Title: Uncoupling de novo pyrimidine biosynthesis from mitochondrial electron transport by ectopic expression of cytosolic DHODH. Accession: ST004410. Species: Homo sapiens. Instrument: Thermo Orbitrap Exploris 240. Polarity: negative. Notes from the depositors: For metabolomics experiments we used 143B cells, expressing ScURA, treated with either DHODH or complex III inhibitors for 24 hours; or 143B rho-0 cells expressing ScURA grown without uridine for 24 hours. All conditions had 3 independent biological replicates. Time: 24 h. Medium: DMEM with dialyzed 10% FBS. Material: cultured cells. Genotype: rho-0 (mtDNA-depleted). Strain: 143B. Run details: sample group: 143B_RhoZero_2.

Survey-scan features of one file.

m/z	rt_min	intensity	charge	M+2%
103.999	5.98	1.4e5	-	-
161.045	5.98	9.5e4	-	-
170.997	6.00	3.4e5	-	-
329.153	6.00	2.0e5	-	-
329.172	6.00	1.9e5	-	-
417.179	6.00	1.8e5	-	-
165.019	6.00	1.4e5	-	-
60.986	6.01	5.2e5	-	-
60.999	6.01	4.0e5	-	-
256.059	6.01	2.2e5	-	-
224.166	6.01	1.7e5	-	-
166.994	6.01	1.6e5	-	-
60.975	6.01	1.1e5	-	-
419.932	6.01	1.1e5	-	-
273.101	6.03	3.1e5	-	-
86.000	6.03	1.5e5	-	-
479.888	6.03	1.3e5	-	-
328.168	6.04	6.6e5	-	-
259.130	6.04	3.5e5	-	-
187.098	6.04	3.1e5	-	-
242.103	6.04	1.9e5	-	-
199.134	6.06	1.3e5	-	-
293.176	6.07	4.0e5	-	-
330.165	6.07	3.3e5	-	-
238.128	6.07	2.6e5	-	-
377.085	6.07	2.5e5	-	-
202.072	6.07	1.6e5	-	-
332.916	6.07	1.4e5	-	-
314.905	6.07	1.2e5	-	-
130.957	6.07	1.1e5	-	-
376.118	6.09	4.6e5	-	-
306.077	6.09	4.3e5	-	-
213.150	6.09	1.4e5	-	-
61.006	6.09	1.3e5	-	-
61.004	6.09	1.3e5	-	-
164.839	6.11	5.5e5	-	-
60.999	6.11	4.2e5	-	-
304.016	6.11	2.7e5	-	-
573.115	6.11	2.2e5	-	-
208.935	6.12	1.1e6	-	-
187.109	6.12	2.5e5	-	-
134.943	6.12	2.5e5	-	-
136.877	6.12	2.1e5	-	-
268.801	6.12	1.5e5	-	-
237.134	6.12	1.4e5	-	-
157.025	6.14	8.6e5	-	-
188.093	6.14	6.2e5	-	-
163.840	6.14	6.1e5	-	-
128.035	6.14	5.5e5	-	-
210.932	6.14	4.2e5	-	-
286.912	6.14	3.4e5	-	-
167.835	6.14	2.2e5	-	-
152.884	6.14	2.1e5	-	-
118.051	6.14	1.2e5	-	-
210.842	6.14	1.1e5	-	-
112.986	6.15	1.1e6	-	-
196.065	6.15	5.3e5	-	-
363.971	6.15	2.4e5	-	-
306.013	6.15	2.3e5	-	-
245.114	6.15	2.3e5	-	-
144.866	6.15	2.0e5	-	-
325.184	6.15	1.2e5	-	-
164.840	6.17	6.1e5	-	-
169.098	6.17	5.2e5	-	-
312.908	6.17	3.5e5	-	-
156.946	6.17	1.6e5	-	-
64.001	6.17	1.4e5	-	-
132.946	6.18	6.9e5	-	-
174.947	6.18	3.7e5	-	-
362.102	6.20	3.4e5	-	-
209.934	6.20	1.3e5	-	-
167.837	6.20	1.2e5	-	-
226.864	6.21	3.5e5	-	-
240.022	6.21	1.9e5	-	-
249.058	6.21	1.1e5	-	-
295.984	6.23	2.2e5	-	-
361.974	6.23	2.1e5	-	-
178.054	6.23	2.0e5	-	-
784.149	6.24	2.0e5	-	-
163.040	6.24	1.6e5	-	-
146.863	6.24	1.6e5	-	-
180.069	6.24	1.3e5	-	-
383.122	6.24	1.2e5	-	-
108.902	6.24	1.2e5	-	-
198.954	6.24	1.1e5	-	-
218.040	6.26	3.4e5	-	-
449.113	6.26	2.7e5	-	-
156.043	6.26	1.8e5	-	-
238.025	6.28	3.8e5	-	-
330.919	6.28	2.1e5	-	-
283.030	6.28	1.7e5	-	-
173.082	6.29	8.9e4	-	-
164.840	6.31	6.3e5	-	-
359.074	6.31	3.4e5	-	-
78.959	6.31	3.0e5	-	-
158.040	6.31	1.5e5	-	-
135.069	6.31	1.2e5	-	-
216.043	6.32	1.1e6	1	-
248.054	6.32	9.9e5	-	-
319.006	6.32	1.2e5	-	-
103.999	6.32	8.8e4	-	-
232.925	6.34	2.9e5	-	-
288.909	6.34	1.9e5	-	-
71.014	6.34	1.9e5	-	-
179.056	6.35	4.2e5	-	-
143.035	6.35	1.2e5	-	-
161.046	6.37	1.7e5	-	-
361.071	6.38	1.3e5	-	-
166.994	6.38	1.1e5	-	-
290.088	6.40	1.4e5	-	-
162.041	6.40	1.2e5	-	-
131.071	6.40	8.0e4	-	-
252.942	6.42	9.1e4	-	-
129.092	6.42	6.5e4	-	-
164.837	6.43	8.3e5	-	-
200.806	6.43	2.9e5	-	-
96.971	6.43	2.8e5	-	-
99.970	6.43	1.2e5	-	-
286.880	6.43	9.5e4	-	-
161.057	6.43	8.9e4	-	-
783.005	6.45	1.7e5	-	-
694.001	6.45	1.6e5	-	-
498.990	6.45	9.6e4	-	-
99.045	6.46	8.6e4	-	-
214.047	6.48	4.4e5	-	-
144.970	6.48	1.2e5	-	-
346.890	6.48	1.2e5	-	-
730.003	6.48	1.0e5	-	-
60.999	6.49	3.1e5	-	-
694.667	6.49	2.5e5	-	-
233.078	6.49	1.6e5	-	-
113.024	6.49	1.3e5	-	-
256.231	6.49	8.0e4	-	-
103.040	6.49	7.6e4	-	-
245.114	6.51	2.4e5	-	-
784.337	6.51	1.3e5	-	-
221.082	6.51	1.0e5	-	-
197.808	6.52	4.7e5	-	-
130.889	6.52	5.7e4	-	-
164.039	6.54	4.4e5	-	-
217.048	6.54	4.0e5	-	-
498.324	6.54	1.6e5	-	-
551.993	6.54	1.2e5	-	-
355.984	6.54	1.0e5	-	-
273.120	6.54	1.0e5	-	-
129.019	6.54	1.0e5	-	-
202.072	6.55	1.4e5	-	-
640.998	6.55	8.3e4	-	-
802.671	6.55	8.3e4	-	-
311.169	6.55	7.2e4	-	-
128.892	6.55	7.0e4	-	-
193.979	6.57	1.9e5	-	-
211.001	6.57	1.4e5	-	-
641.663	6.59	1.1e5	-	-
305.189	6.59	8.9e4	-	-
785.667	6.59	8.4e4	-	-
291.210	6.60	4.4e5	1	-
695.332	6.60	1.4e5	-	-
127.040	6.60	7.6e4	-	-
72.943	6.62	7.3e5	-	-
319.241	6.62	4.6e5	1	38
783.005	6.62	1.5e5	-	-
89.970	6.62	1.3e5	-	-
838.671	6.62	1.3e5	-	-
114.056	6.62	9.6e4	-	-
695.998	6.63	2.2e5	-	-
102.020	6.63	7.9e4	-	-
838.006	6.65	1.8e5	-	-
836.009	6.65	1.5e5	1	-
87.973	6.65	1.4e5	-	-
499.655	6.65	1.1e5	-	-
132.868	6.65	1.1e5	-	-
87.009	6.66	9.8e5	-	-
181.072	6.66	7.5e5	-	-
84.991	6.66	2.3e5	-	-
195.976	6.66	1.9e5	-	-
70.946	6.68	1.0e6	-	-
68.996	6.68	8.0e5	-	-
117.019	6.68	7.4e5	-	-
142.973	6.68	2.8e5	-	-
140.976	6.68	2.4e5	-	-
74.940	6.68	2.1e5	-	-
293.207	6.68	1.7e5	-	-
197.973	6.68	1.2e5	-	-
354.985	6.68	1.0e5	-	-
640.332	6.68	8.4e4	-	-
362.969	6.68	7.9e4	-	-
88.004	6.69	4.4e5	-	-
174.957	6.71	1.1e6	-	-
162.982	6.71	7.0e5	-	-
118.993	6.71	2.5e5	-	-
116.035	6.71	1.8e5	-	-
164.840	6.73	1.0e6	-	-
162.842	6.73	9.7e5	-	-
165.837	6.73	6.9e5	-	-
131.046	6.73	5.8e5	-	-
191.067	6.73	4.9e5	-	-
306.077	6.73	4.5e5	-	-
164.838	6.73	3.1e5	-	-
347.102	6.73	2.6e5	-	-
304.016	6.73	2.4e5	-	-
198.809	6.73	2.3e5	-	-
320.092	6.73	2.1e5	-	-
96.922	6.73	1.9e5	-	-
173.082	6.73	1.7e5	-	-
211.084	6.73	1.3e5	-	-
245.114	6.73	1.2e5	-	-
208.935	6.74	7.9e5	-	-
378.097	6.74	6.9e5	-	-
210.932	6.74	4.7e5	-	-
166.835	6.74	3.8e5	-	-
291.067	6.74	3.4e5	-	-
285.045	6.74	3.3e5	-	-
188.093	6.74	2.2e5	-	-
377.085	6.74	2.1e5	-	-
306.013	6.74	1.7e5	-	-
119.035	6.74	1.2e5	-	-
253.217	6.76	6.5e5	-	-
129.056	6.76	5.1e5	-	-
182.964	6.76	5.0e5	-	-
241.217	6.76	4.5e5	-	-
305.045	6.76	4.0e5	-	-
143.071	6.76	3.2e5	-	-
328.169	6.76	3.1e5	-	-
171.066	6.76	2.8e5	-	-
131.071	6.76	2.0e5	-	-
130.051	6.76	1.4e5	-	-
99.009	6.76	1.3e5	-	-
212.979	6.76	1.1e5	-	-
75.009	6.77	8.1e5	-	-
72.993	6.77	2.3e5	-	-
102.056	6.77	1.9e5	-	-
185.155	6.77	1.8e5	-	-
199.098	6.77	1.4e5	-	-
269.212	6.79	6.8e5	-	-
115.040	6.79	6.4e5	-	-
257.240	6.79	4.6e5	-	-
238.128	6.79	1.8e5	-	-
197.808	6.80	1.1e6	-	-
195.811	6.80	7.6e5	-	-
271.228	6.80	1.8e5	-	-
121.030	6.80	1.4e5	-	-
426.012	6.82	1.5e5	-	-
297.244	6.84	3.8e5	-	-
131.035	6.84	2.4e5	-	-
424.015	6.84	2.1e5	-	-
166.994	6.84	1.4e5	-	-
298.070	6.85	3.7e5	-	-
348.086	6.85	3.7e5	-	-
368.054	6.85	3.2e5	-	-
418.112	6.85	2.7e5	-	-
170.997	6.85	2.5e5	-	-
241.181	6.85	1.2e5	-	-
366.057	6.87	9.6e5	-	-
134.895	6.87	6.3e5	-	-
61.000	6.87	5.0e5	-	-
60.982	6.87	3.1e5	-	-
115.004	6.87	2.7e5	-	-
344.075	6.88	6.5e5	-	-
290.088	6.88	3.3e5	-	-
519.186	6.88	2.6e5	-	-
406.075	6.88	1.7e5	-	-
114.020	6.88	1.2e5	-	-
60.987	6.90	6.5e5	-	-
227.202	6.90	5.3e5	-	-
330.081	6.90	3.4e5	-	-
269.249	6.90	2.7e5	-	-
346.072	6.90	2.2e5	-	-
639.186	6.91	5.4e5	-	-
504.157	6.91	2.0e5	-	-
270.216	6.91	1.9e5	-	-
310.103	6.93	4.7e5	-	-
196.054	6.93	4.5e5	-	-
213.150	6.93	2.0e5	-	-
309.096	6.95	1.5e5	-	-
185.155	6.96	2.3e5	-	-
171.103	6.98	5.8e5	-	-
808.118	6.98	3.3e5	-	-
76.970	6.98	1.7e5	-	-
171.139	6.99	4.5e5	-	-
428.057	6.99	1.6e5	-	-
226.864	7.01	4.2e5	-	-
275.054	7.01	3.3e5	-	-
143.108	7.01	1.8e5	-	-
231.099	7.02	1.0e6	-	-
60.990	7.02	8.1e5	-	-
565.201	7.02	3.8e5	-	-
403.555	7.02	3.5e5	-	-
213.186	7.02	2.0e5	-	-
191.020	7.02	1.9e5	-	-
277.051	7.02	1.7e5	-	-
281.249	7.04	3.8e5	-	-
100.986	7.04	2.0e5	-	-
157.123	7.05	2.9e5	-	-
87.045	7.05	2.8e5	-	-
254.698	7.05	2.6e5	-	-
103.999	7.05	1.8e5	-	-
165.041	7.07	7.0e5	-	-
358.134	7.07	1.7e5	-	-
294.069	7.08	2.8e5	-	-
218.033	7.08	2.1e5	-	-
158.043	7.08	2.0e5	-	-
329.139	7.08	1.8e5	-	-
185.118	7.10	2.9e5	-	-
364.118	7.10	1.8e5	-	-
147.030	7.10	1.8e5	-	-
432.059	7.10	1.6e5	-	-
74.025	7.11	1.0e6	-	-
119.054	7.11	7.2e5	-	-
200.054	7.11	2.1e5	-	-
203.029	7.11	1.7e5	-	-
129.019	7.11	1.5e5	-	-
292.072	7.13	5.8e5	-	-
312.047	7.13	3.2e5	-	-
354.072	7.13	3.0e5	-	-
237.124	7.15	9.8e5	-	-
632.256	7.15	3.9e5	-	-
269.249	7.15	2.2e5	-	-
285.271	7.15	1.7e5	-	-
197.022	7.16	1.1e6	-	-
165.019	7.16	6.5e5	-	-
549.175	7.16	1.7e5	-	-
257.099	7.19	2.7e5	-	-
121.029	7.19	2.1e5	-	-
328.125	7.19	2.0e5	-	-
115.076	7.19	1.7e5	-	-
381.110	7.19	1.7e5	-	-
271.228	7.19	1.6e5	-	-
166.994	7.21	1.5e5	-	-
832.301	7.22	5.5e5	-	-
124.007	7.22	3.8e5	-	-
171.066	7.22	2.4e5	-	-
181.027	7.22	1.9e5	-	-
78.959	7.24	5.0e5	-	-
423.156	7.24	2.7e5	-	-
185.082	7.24	1.8e5	-	-
192.988	7.25	6.7e5	-	-
575.199	7.25	5.2e5	-	-
597.181	7.25	3.7e5	-	-
226.049	7.25	3.1e5	-	-
442.124	7.25	2.3e5	-	-
241.072	7.25	2.2e5	-	-
61.005	7.25	1.8e5	-	-
93.035	7.25	1.1e5	-	-
513.198	7.27	7.8e5	-	-
770.302	7.27	2.8e5	-	-
85.030	7.27	2.7e5	-	-
207.004	7.27	1.6e5	-	-
237.134	7.27	1.6e5	-	-
242.080	7.29	9.2e5	-	-
693.262	7.29	5.3e5	-	-
169.098	7.29	1.8e5	-	-
346.126	7.29	1.2e5	-	-
436.158	7.30	7.3e5	-	-
328.117	7.30	5.3e5	-	-
188.093	7.30	1.8e5	-	-
854.283	7.30	1.6e5	-	-
102.064	7.30	9.9e4	-	-
188.068	7.32	2.9e5	-	-
349.161	7.32	2.5e5	-	-
224.165	7.32	2.1e5	-	-
119.035	7.33	3.4e5	-	-
179.056	7.35	9.9e5	-	-
310.126	7.35	3.1e5	-	-
161.046	7.35	3.0e5	-	-
131.071	7.35	1.8e5	-	-
143.108	7.35	1.5e5	-	-
359.119	7.36	5.7e5	-	-
387.164	7.36	3.5e5	-	-
205.160	7.36	1.7e5	-	-
101.024	7.38	7.0e5	-	-
417.187	7.38	4.8e5	-	-
367.105	7.38	4.0e5	-	-
130.062	7.38	2.1e5	-	-
174.052	7.38	1.9e5	-	-
185.082	7.38	1.5e5	-	-
71.014	7.39	7.4e5	-	-
242.052	7.39	6.9e5	-	-
113.024	7.39	6.1e5	-	-
307.115	7.39	3.1e5	-	-
143.035	7.39	2.8e5	-	-
249.109	7.39	2.2e5	-	-
277.033	7.39	2.1e5	-	-
116.929	7.41	7.0e5	-	-
216.036	7.41	5.3e5	-	-
131.046	7.41	2.3e5	-	-
72.993	7.43	1.5e5	-	-
95.980	7.43	1.3e5	-	-
170.997	7.44	2.3e5	-	-
167.044	7.46	5.8e5	-	-
686.099	7.46	2.7e5	-	-
163.062	7.46	2.5e5	-	-
331.555	7.46	2.1e5	-	-
842.165	7.46	1.7e5	-	-
302.073	7.46	1.3e5	-	-
385.145	7.47	4.5e5	-	-
74.025	7.47	1.8e5	-	-
265.021	7.47	1.7e5	-	-
116.035	7.47	1.3e5	-	-
402.164	7.49	5.3e5	-	-
